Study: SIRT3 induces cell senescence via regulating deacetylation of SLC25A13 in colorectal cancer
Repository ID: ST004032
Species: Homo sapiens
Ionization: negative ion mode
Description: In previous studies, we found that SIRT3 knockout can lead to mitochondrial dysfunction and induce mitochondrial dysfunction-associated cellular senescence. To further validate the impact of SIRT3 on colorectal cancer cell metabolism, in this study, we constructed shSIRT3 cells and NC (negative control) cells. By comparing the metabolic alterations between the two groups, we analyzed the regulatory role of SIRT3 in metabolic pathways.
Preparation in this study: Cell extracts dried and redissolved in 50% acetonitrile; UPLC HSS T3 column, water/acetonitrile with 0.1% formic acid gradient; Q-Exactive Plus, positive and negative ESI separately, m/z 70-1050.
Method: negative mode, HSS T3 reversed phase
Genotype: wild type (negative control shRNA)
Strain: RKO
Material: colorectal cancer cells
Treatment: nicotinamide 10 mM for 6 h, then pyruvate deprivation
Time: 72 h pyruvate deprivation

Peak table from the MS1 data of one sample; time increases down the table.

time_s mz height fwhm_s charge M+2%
489 298.0691 5.7e5 4 - -
489 683.1625 5.5e5 4 - -
489 571.1283 5.5e5 4 - -
489 374.0848 5.1e5 4 - -
489 315.0820 5.0e5 4 - -
489 378.0956 4.7e5 4 - -
489 103.0018 4.7e5 15 - -
489 323.1093 4.7e5 4 - -
489 332.1450 4.6e5 5 - -
489 653.1529 4.6e5 4 - -
489 419.1069 4.6e5 4 - -
489 299.0620 4.4e5 4 - -
489 387.1505 4.3e5 5 - -
489 582.1161 4.2e5 4 - -
489 417.1611 4.1e5 7 - -
489 348.0858 4.0e5 4 - -
489 130.0127 4.0e5 12 - -
489 598.1473 3.7e5 4 - -
489 557.1338 3.7e5 4 - -
489 433.1380 3.6e5 4 - -
489 667.1685 3.5e5 4 - -
489 707.1631 3.4e5 6 - -
489 265.0564 3.4e5 5 - -
489 289.0667 3.1e5 6 - -
489 313.0968 3.0e5 11 - -
489 291.0750 3.0e5 6 - -
489 424.1346 2.9e5 6 - -
489 373.0985 2.9e5 4 - -
489 504.1206 2.7e5 4 - -
489 358.0891 2.6e5 4 - -
489 299.0866 2.4e5 6 - -
489 378.1062 2.3e5 4 - -
489 111.0069 2.1e5 56 - -
489 369.1764 1.9e5 4 - -
489 367.0990 1.4e6 3 - -
489 335.0596 1.4e6 5 - -
489 564.1783 1.4e6 3 - -
489 525.1567 1.0e6 3 - -
489 330.1292 9.7e5 4 - -
489 285.1188 8.7e5 4 - -
489 295.0925 8.3e5 4 - -
489 459.1176 7.5e5 3 - -
489 434.0701 7.1e5 4 - -
489 612.2613 6.4e5 3 - -
489 411.1255 5.1e5 4 - -
489 439.0228 5.0e5 5 - -
489 373.1711 4.6e5 11 - -
489 242.1498 4.3e5 3 - -
489 637.1944 4.0e5 4 - -
489 381.1159 3.6e5 4 - -
489 350.1081 3.4e5 5 - -
489 342.1040 3.3e5 3 - -
489 146.0440 3.0e5 16 - -
489 326.1091 2.9e5 5 - -
489 429.1251 2.4e5 4 - -
490 358.1241 1.4e6 4 - -
490 294.0832 1.1e6 5 - -
490 411.0250 1.0e6 3 - -
490 350.0704 8.0e5 6 - -
490 279.0972 7.2e5 5 - -
490 351.0583 6.7e5 4 - -
490 309.1106 6.4e5 5 - -
490 325.1062 6.2e5 4 - -
490 308.1604 5.8e5 5 - -
490 491.0915 5.4e5 7 - -
490 388.1710 5.0e5 5 - -
490 535.0825 4.8e5 5 - -
490 300.1189 4.7e5 4 - -
490 338.0647 4.5e5 6 - -
490 390.0805 3.8e5 5 - -
490 248.0768 3.6e5 9 - -
490 495.1001 3.5e5 4 - -
490 289.1030 3.4e5 5 - -
490 133.0123 3.0e5 11 - -
490 141.0174 2.9e5 365 - -
490 671.3231 2.6e5 4 - -
490 215.1273 1.8e5 175 - -
491 376.1168 2.0e6 5 - -
491 214.0706 1.8e6 5 - -
491 184.0598 1.5e6 5 - -
491 360.1399 1.3e6 5 - -
491 561.5378 1.3e6 5 2 -
491 406.0891 1.2e6 4 - -
491 374.1553 1.2e6 7 - -
491 432.1063 1.1e6 4 - -
491 302.1345 1.1e6 7 - -
491 277.0852 9.8e5 4 - -
491 684.1365 9.3e5 3 - -
491 504.1007 8.7e5 5 - -
491 294.1180 7.9e5 4 - -
491 373.0820 7.1e5 6 - -
491 352.1138 6.9e5 4 - -
491 278.1133 6.5e5 3 - -
491 301.1029 5.3e5 4 - -
491 272.1240 5.3e5 3 - -
491 270.1448 4.4e5 5 - -
491 344.1811 4.4e5 5 - -
491 189.0388 4.2e5 6 - -
491 188.0548 3.9e5 6 - -
491 422.1558 3.7e5 3 - -
